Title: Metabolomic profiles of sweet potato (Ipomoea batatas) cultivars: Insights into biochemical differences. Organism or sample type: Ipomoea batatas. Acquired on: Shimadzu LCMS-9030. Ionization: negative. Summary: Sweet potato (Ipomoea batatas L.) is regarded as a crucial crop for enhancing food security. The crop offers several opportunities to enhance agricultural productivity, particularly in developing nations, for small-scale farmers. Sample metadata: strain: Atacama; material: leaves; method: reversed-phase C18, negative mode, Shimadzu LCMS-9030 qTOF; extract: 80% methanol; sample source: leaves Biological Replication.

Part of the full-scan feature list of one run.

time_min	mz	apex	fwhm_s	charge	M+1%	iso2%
0.50	160.8420	1.8e3	1	-	-	-
0.50	162.8384	1.7e3	1	-	-	-
0.50	221.8426	1.2e3	1	-	-	-
0.50	255.8225	1.1e3	1	-	-	-
0.50	215.8685	1.1e3	1	-	-	-
0.50	226.9660	2.6e3	1	-	-	-
0.50	275.9063	2.1e3	2	-	-	-
0.50	288.9364	1.3e3	4	-	-	-
0.50	324.9403	1.1e3	1	-	-	-
0.50	323.9420	1.0e3	1	-	-	-
0.51	322.9418	2.3e3	1	-	-	-
0.51	408.9342	1.2e3	1	-	-	-
0.51	304.9097	1.2e3	3	-	-	-
0.51	390.8900	1.2e3	2	-	-	-
0.51	391.8862	1.1e3	2	-	-	-
0.51	376.9109	2.6e3	2	-	-	-
0.51	380.9268	2.5e3	3	-	-	-
0.51	378.9082	2.4e3	2	1	32	-
0.51	418.8905	2.1e3	2	1	42	38
0.51	389.8868	2.0e3	2	-	-	-
0.51	263.9308	1.8e3	2	-	-	-
0.51	377.9111	1.3e3	1	-	-	-
0.51	572.8671	1.1e3	2	-	-	-
0.51	264.9281	3.6e3	2	1	23	21
0.51	402.9175	2.4e3	2	1	42	-
0.51	458.8714	1.3e3	2	-	-	-
0.51	503.8700	1.3e3	1	-	-	-
0.51	464.8940	1.3e3	2	-	-	-
0.51	574.8648	1.1e3	2	1	55	-
0.52	417.8932	1.2e3	2	-	-	-
0.52	504.8726	1.2e3	1	-	-	-
0.52	359.9457	3.9e3	2	-	-	-
0.52	628.8876	2.8e3	2	1	62	59
0.52	656.8851	2.4e3	2	1	62	54
0.52	558.9105	2.3e3	1	-	-	-
0.52	515.9052	2.2e3	1	-	-	-
0.52	902.8500	1.7e3	1	1	84	90
0.52	732.8803	1.7e3	1	1	64	-
0.52	655.8866	1.6e3	2	-	-	-
0.52	702.8854	1.6e3	1	-	-	-
0.52	559.9125	1.6e3	1	-	-	-
0.52	901.8531	1.6e3	1	-	-	-
0.52	816.8662	1.5e3	1	1	64	-
0.52	614.9006	1.3e3	1	1	64	94
0.52	701.8868	1.3e3	1	-	-	-
0.52	561.9094	1.2e3	1	-	-	-
0.52	462.8958	1.2e3	2	-	-	-
0.52	488.9040	1.1e3	1	-	-	-
0.52	744.8722	1.0e3	1	-	-	-
0.52	704.8845	1.0e3	1	-	-	-
0.52	586.9050	4.3e3	2	-	-	-
0.52	514.9045	3.7e3	1	-	-	-
0.52	587.9065	3.6e3	2	-	-	-
0.52	513.9069	3.4e3	1	-	-	-
0.52	654.8855	2.4e3	1	-	-	-
0.52	516.9001	2.3e3	2	1	46	50
0.52	760.8741	2.0e3	1	1	70	-
0.52	560.9098	1.8e3	2	-	-	-
0.52	874.8565	1.7e3	1	1	69	-
0.52	645.8948	1.6e3	1	-	-	-
0.52	787.8686	1.5e3	1	-	-	-
0.52	730.8805	1.5e3	1	-	-	-
0.52	731.8811	1.5e3	1	-	-	-
0.52	740.8725	1.4e3	1	-	-	-
0.52	729.8822	1.4e3	1	-	-	-
0.52	989.8351	1.3e3	1	-	-	-
0.52	703.8872	1.2e3	1	-	-	-
0.52	700.8830	1.2e3	1	-	-	-
0.52	900.8502	1.2e3	1	-	-	-
0.52	931.8419	1.2e3	1	-	-	-
0.52	404.9161	1.2e3	2	-	-	-
0.52	741.8734	1.1e3	1	-	-	-
0.53	788.8694	2.0e3	1	1	64	40
0.53	759.8741	2.0e3	1	-	-	-
0.53	756.8264	1.2e3	2	-	-	-
0.53	672.8664	2.4e3	1	-	-	-
0.53	627.8898	2.0e3	2	-	-	-
0.53	455.9290	1.5e3	3	-	-	-
0.53	495.9089	1.4e3	2	-	-	-
0.53	456.9261	1.4e3	3	-	-	-
0.53	643.8721	1.3e3	1	-	-	-
0.53	610.8900	1.1e3	2	-	-	-
0.53	557.8851	3.9e3	1	-	-	-
0.53	494.9073	2.6e3	3	-	-	-
0.53	454.9270	2.2e3	3	-	-	-
0.53	496.9069	2.0e3	3	-	-	-
0.53	710.8408	1.8e3	1	-	-	-
0.53	671.8664	1.6e3	1	-	-	-
0.53	381.9279	1.2e3	3	-	-	-
0.53	608.8903	1.1e3	2	-	-	-
0.53	652.8697	1.1e3	1	-	-	-
0.53	382.9258	1.1e3	3	-	-	-
0.54	276.9560	3.8e3	3	-	-	-
0.54	538.8890	3.4e3	1	1	50	-
0.54	624.8665	3.2e3	1	1	54	-
0.54	470.9013	2.6e3	1	-	-	-
0.54	511.8864	1.8e3	1	-	-	-
0.54	471.9020	1.5e3	1	-	-	-
0.54	590.8387	1.3e3	1	1	52	-
0.54	398.8997	1.2e3	1	-	-	-
